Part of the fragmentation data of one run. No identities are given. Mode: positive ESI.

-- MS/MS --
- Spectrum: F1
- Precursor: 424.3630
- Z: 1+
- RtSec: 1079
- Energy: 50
Ion m/z | Rel. Int.
62.6201 | 90
76.5992 | 70
87.3059 | 90
95.3391 | 100
103.0725 | 78
114.5091 | 78
123.9736 | 79

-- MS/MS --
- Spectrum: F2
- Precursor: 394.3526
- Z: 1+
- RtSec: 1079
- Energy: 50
Ion m/z | Rel. Int.
78.8249 | 97
112.7437 | 80
137.7114 | 100
195.4217 | 90
263.0349 | 83
306.1502 | 87
311.5581 | 91

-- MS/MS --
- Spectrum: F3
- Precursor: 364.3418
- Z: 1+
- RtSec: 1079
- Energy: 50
Ion m/z | Rel. Int.
53.1598 | 79
70.2142 | 78
94.5820 | 100
94.5915 | 86
268.1950 | 82

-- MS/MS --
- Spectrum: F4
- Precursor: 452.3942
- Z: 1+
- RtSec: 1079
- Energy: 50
Ion m/z | Rel. Int.
73.5255 | 84
77.6182 | 100
89.5756 | 95
93.3100 | 85
107.8795 | 90
122.6373 | 88
268.6227 | 83
376.8744 | 80

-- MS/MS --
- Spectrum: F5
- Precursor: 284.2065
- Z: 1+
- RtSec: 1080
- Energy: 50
Ion m/z | Rel. Int.
58.3047 | 76
61.4302 | 100
61.9310 | 84
92.9023 | 90
182.9265 | 77
196.4136 | 89

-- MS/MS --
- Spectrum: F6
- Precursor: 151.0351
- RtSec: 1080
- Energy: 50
Ion m/z | Rel. Int.
45.0334 | 100
46.1865 | 38
46.2776 | 33
47.8035 | 34
74.3381 | 33
128.0189 | 46

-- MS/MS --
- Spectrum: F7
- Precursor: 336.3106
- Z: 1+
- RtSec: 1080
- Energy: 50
Ion m/z | Rel. Int.
96.5016 | 100
99.7872 | 77
104.8603 | 74
106.4357 | 87
170.1323 | 77

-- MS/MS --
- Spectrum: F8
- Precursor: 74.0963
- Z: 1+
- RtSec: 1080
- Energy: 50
Ion m/z | Rel. Int.
46.0650 | 10
74.0964 | 100

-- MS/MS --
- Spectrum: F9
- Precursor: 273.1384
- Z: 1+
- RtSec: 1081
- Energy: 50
Ion m/z | Rel. Int.
141.8965 | 49
167.0727 | 69
180.0799 | 100
190.8070 | 45
273.1368 | 60

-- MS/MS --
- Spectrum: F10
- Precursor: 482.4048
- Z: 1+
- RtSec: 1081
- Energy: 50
Ion m/z | Rel. Int.
94.1266 | 85
94.9900 | 89
146.8656 | 84
389.0249 | 92
460.7493 | 100

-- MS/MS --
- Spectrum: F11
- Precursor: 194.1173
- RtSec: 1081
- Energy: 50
Ion m/z | Rel. Int.
45.9764 | 10
58.0651 | 20
107.0491 | 14
135.0440 | 100
194.1168 | 48

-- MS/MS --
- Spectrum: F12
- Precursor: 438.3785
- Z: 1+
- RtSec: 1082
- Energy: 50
Ion m/z | Rel. Int.
62.8716 | 80
64.5587 | 91
138.3044 | 100
256.2216 | 87
338.3987 | 89

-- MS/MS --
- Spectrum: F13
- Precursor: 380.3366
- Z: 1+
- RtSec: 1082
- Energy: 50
Ion m/z | Rel. Int.
72.1343 | 96
74.6908 | 90
79.6547 | 81
120.5335 | 90
130.7652 | 85
251.5546 | 94
360.1125 | 100

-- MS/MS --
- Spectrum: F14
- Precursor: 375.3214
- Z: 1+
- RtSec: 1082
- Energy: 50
Ion m/z | Rel. Int.
53.0757 | 77
92.8704 | 100
187.9281 | 90
347.7992 | 99

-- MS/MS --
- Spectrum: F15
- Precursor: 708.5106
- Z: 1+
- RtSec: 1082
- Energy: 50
Ion m/z | Rel. Int.
81.0122 | 11
138.9722 | 12
251.0466 | 15
327.0775 | 77
383.1378 | 62
439.2025 | 76
495.2639 | 100
551.3279 | 96
607.3909 | 41

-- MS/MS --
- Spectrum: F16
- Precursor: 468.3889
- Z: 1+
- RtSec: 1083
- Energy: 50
Ion m/z | Rel. Int.
59.1850 | 75
73.8054 | 68
89.0597 | 90
93.2444 | 83
294.6834 | 100
343.0945 | 80

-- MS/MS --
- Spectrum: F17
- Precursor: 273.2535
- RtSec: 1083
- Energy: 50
Ion m/z | Rel. Int.
63.9825 | 38
116.1227 | 35
167.0733 | 78
180.0812 | 100

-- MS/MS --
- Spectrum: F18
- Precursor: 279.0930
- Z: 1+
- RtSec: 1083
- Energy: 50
Ion m/z | Rel. Int.
61.9223 | 61
65.0861 | 64
102.9294 | 62
118.9612 | 61
279.0911 | 100

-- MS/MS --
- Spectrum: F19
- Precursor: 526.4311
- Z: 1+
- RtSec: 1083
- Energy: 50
Ion m/z | Rel. Int.
89.0596 | 100
147.9446 | 84
201.9560 | 89
451.2112 | 97

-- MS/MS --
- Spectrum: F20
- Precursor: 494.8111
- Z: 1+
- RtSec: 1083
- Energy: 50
Ion m/z | Rel. Int.
80.5495 | 100
88.8422 | 92
149.2095 | 84

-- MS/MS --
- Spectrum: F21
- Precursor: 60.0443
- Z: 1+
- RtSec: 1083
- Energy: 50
Ion m/z | Rel. Int.
42.0338 | 1
43.0178 | 33
60.0443 | 100

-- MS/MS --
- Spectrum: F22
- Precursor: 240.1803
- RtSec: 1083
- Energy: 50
Ion m/z | Rel. Int.
52.3767 | 93
55.9934 | 92
59.6347 | 92
74.3794 | 96
104.2006 | 86
104.7562 | 100
154.4957 | 94

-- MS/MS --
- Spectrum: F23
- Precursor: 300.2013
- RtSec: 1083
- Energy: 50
Ion m/z | Rel. Int.
66.6772 | 82
89.0592 | 100
112.2195 | 87
144.2357 | 88

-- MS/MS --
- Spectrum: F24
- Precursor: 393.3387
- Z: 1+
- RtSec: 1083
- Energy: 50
Ion m/z | Rel. Int.
75.9420 | 18
251.1669 | 23
304.1865 | 20
322.2526 | 100

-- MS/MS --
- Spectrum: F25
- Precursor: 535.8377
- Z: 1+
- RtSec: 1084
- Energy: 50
Ion m/z | Rel. Int.
107.8979 | 97
185.0873 | 91
215.8647 | 100
243.2894 | 94

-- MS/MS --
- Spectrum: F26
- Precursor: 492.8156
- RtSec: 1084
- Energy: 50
Ion m/z | Rel. Int.
94.7667 | 70
145.6882 | 100
147.8211 | 82
161.8670 | 68
200.7170 | 81
438.1842 | 74

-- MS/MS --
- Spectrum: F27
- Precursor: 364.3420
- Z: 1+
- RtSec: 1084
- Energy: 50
Ion m/z | Rel. Int.
59.7214 | 94
128.5586 | 88
168.0928 | 86
267.0477 | 100
305.8315 | 89

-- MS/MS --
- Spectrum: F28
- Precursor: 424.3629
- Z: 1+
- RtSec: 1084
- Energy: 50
Ion m/z | Rel. Int.
54.5490 | 76
228.4173 | 94
243.6884 | 90
266.1801 | 100

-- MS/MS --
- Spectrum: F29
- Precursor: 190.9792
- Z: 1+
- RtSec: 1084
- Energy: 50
Ion m/z | Rel. Int.
87.8963 | 93
105.8242 | 85
107.0962 | 100
147.0580 | 85

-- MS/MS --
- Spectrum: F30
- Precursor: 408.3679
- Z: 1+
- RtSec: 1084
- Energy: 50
Ion m/z | Rel. Int.
51.4900 | 95
68.9553 | 89
80.7258 | 82
94.6950 | 82
130.6798 | 100
154.4104 | 98
181.6371 | 93
252.1557 | 91

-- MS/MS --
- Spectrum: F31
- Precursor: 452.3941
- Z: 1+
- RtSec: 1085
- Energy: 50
Ion m/z | Rel. Int.
100.8265 | 84
317.7029 | 100

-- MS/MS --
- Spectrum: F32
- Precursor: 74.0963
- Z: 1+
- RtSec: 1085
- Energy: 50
Ion m/z | Rel. Int.
46.0651 | 10
74.0964 | 100

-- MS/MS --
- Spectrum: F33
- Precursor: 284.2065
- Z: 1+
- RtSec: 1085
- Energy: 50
Ion m/z | Rel. Int.
72.7833 | 95
116.0508 | 100

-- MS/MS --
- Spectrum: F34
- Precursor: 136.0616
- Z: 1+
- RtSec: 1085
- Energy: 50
Ion m/z | Rel. Int.
43.5244 | 7
136.0617 | 100

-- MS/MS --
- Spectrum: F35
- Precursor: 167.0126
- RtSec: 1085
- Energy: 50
Ion m/z | Rel. Int.
40.7264 | 49
84.9601 | 100
128.2285 | 50

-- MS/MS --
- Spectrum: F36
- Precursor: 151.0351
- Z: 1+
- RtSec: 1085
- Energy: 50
Ion m/z | Rel. Int.
45.0336 | 94
50.3573 | 83
110.2806 | 91
133.3439 | 100

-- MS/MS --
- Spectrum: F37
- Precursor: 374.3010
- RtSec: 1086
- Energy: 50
Ion m/z | Rel. Int.
145.4976 | 100
253.7438 | 76
254.2057 | 80
312.5166 | 88

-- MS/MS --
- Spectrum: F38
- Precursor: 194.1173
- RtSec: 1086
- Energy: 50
Ion m/z | Rel. Int.
107.0492 | 20
113.9271 | 14
135.0441 | 100
194.1178 | 54

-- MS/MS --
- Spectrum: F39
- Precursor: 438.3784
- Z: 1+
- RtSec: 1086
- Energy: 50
Ion m/z | Rel. Int.
58.7436 | 80
89.0595 | 100
119.2015 | 68
128.0057 | 59
157.6144 | 67
244.3667 | 72

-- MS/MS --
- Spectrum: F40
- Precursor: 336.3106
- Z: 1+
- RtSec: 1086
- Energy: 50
Ion m/z | Rel. Int.
94.1073 | 83
105.0597 | 97
279.7630 | 92
329.0194 | 100

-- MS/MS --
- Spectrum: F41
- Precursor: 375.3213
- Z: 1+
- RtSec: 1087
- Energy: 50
Ion m/z | Rel. Int.
59.2579 | 90
65.9713 | 96
96.4763 | 96
123.4222 | 100
263.3213 | 83
265.8840 | 76

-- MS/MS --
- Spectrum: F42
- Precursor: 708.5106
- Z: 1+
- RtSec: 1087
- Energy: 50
Ion m/z | Rel. Int.
95.0231 | 9
174.0608 | 9
251.0469 | 17
327.0758 | 59
383.1403 | 60
439.2041 | 62
495.2651 | 100
551.3253 | 69
593.0011 | 10
607.3937 | 34

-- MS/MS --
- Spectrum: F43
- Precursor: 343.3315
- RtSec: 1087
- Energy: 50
Ion m/z | Rel. Int.
72.6241 | 100
89.9052 | 81
101.0504 | 89
102.7467 | 78
132.2150 | 99
152.3535 | 98

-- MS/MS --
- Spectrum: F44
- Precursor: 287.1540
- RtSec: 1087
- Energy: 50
Ion m/z | Rel. Int.
95.0301 | 28
97.0050 | 62
99.0800 | 28
111.0204 | 32
177.0680 | 99
180.0809 | 100

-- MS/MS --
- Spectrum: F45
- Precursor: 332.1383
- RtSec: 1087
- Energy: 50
Ion m/z | Rel. Int.
58.0651 | 38
91.0542 | 100
240.2686 | 25

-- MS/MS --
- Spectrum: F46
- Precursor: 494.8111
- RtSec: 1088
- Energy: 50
Ion m/z | Rel. Int.
72.0386 | 89
103.5984 | 97
150.8149 | 100
192.3060 | 91
297.8316 | 92

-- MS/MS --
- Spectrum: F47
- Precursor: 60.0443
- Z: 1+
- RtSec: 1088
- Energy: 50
Ion m/z | Rel. Int.
42.0339 | 1
43.0178 | 37
60.0443 | 100

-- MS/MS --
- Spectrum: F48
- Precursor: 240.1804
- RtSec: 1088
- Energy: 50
Ion m/z | Rel. Int.
59.6308 | 93
68.4368 | 100
127.0847 | 86

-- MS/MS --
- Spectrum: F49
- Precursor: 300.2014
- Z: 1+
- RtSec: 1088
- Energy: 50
Ion m/z | Rel. Int.
52.2736 | 90
71.2585 | 90
109.4493 | 90
112.4942 | 100
195.0115 | 88
199.5584 | 92
215.8026 | 89
218.4021 | 81

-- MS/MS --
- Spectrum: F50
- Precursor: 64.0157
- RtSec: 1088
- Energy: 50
Ion m/z | Rel. Int.
43.4666 | 100

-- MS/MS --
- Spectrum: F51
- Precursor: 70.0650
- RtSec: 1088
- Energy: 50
Ion m/z | Rel. Int.
65.9433 | 25
70.0651 | 100

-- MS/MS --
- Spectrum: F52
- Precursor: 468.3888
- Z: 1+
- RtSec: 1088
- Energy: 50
Ion m/z | Rel. Int.
68.7300 | 82
76.0945 | 100
81.5469 | 96
91.7329 | 91
116.1587 | 83
138.7798 | 93

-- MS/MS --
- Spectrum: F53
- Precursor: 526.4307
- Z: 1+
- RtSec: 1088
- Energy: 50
Ion m/z | Rel. Int.
82.0736 | 65
89.0601 | 100
96.0327 | 61
136.9155 | 65
147.8456 | 68

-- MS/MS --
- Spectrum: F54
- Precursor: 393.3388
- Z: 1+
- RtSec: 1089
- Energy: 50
Ion m/z | Rel. Int.
51.2197 | 27
51.2538 | 35
56.5870 | 27
74.3580 | 27
79.3858 | 29
126.7878 | 29
176.1702 | 36
322.2536 | 100

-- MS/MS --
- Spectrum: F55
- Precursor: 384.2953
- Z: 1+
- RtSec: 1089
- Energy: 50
Ion m/z | Rel. Int.
59.0493 | 77
129.0923 | 84
206.7691 | 99
291.1167 | 100

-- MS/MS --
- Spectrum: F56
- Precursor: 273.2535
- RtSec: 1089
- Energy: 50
Ion m/z | Rel. Int.
70.0448 | 30
106.0654 | 42
167.0730 | 71
180.0813 | 100
195.7945 | 33
196.0695 | 30

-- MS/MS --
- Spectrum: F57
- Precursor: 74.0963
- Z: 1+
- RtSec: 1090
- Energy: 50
Ion m/z | Rel. Int.
46.0651 | 10
74.0964 | 100

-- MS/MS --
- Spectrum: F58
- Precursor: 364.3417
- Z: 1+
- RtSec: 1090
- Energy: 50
Ion m/z | Rel. Int.
52.9719 | 88
100.0064 | 93
120.9064 | 86
221.1708 | 92
232.9621 | 82
241.9675 | 83
335.9536 | 100

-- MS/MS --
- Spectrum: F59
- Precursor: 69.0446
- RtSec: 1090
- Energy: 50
Ion m/z | Rel. Int.
43.3151 | 17
49.6501 | 18
52.1067 | 18
67.3954 | 18
69.0446 | 100

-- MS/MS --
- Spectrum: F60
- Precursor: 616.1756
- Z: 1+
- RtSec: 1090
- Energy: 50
Ion m/z | Rel. Int.
227.0419 | 24
497.1453 | 28
498.1500 | 55
557.1624 | 73
616.1744 | 100

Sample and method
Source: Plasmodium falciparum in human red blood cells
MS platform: Thermo Orbitrap Exploris 240
Health: infected
Material: red blood cells
Time: 8 h
Treatment: vehicle (DMSO)
Strain: PfD7-GFP
This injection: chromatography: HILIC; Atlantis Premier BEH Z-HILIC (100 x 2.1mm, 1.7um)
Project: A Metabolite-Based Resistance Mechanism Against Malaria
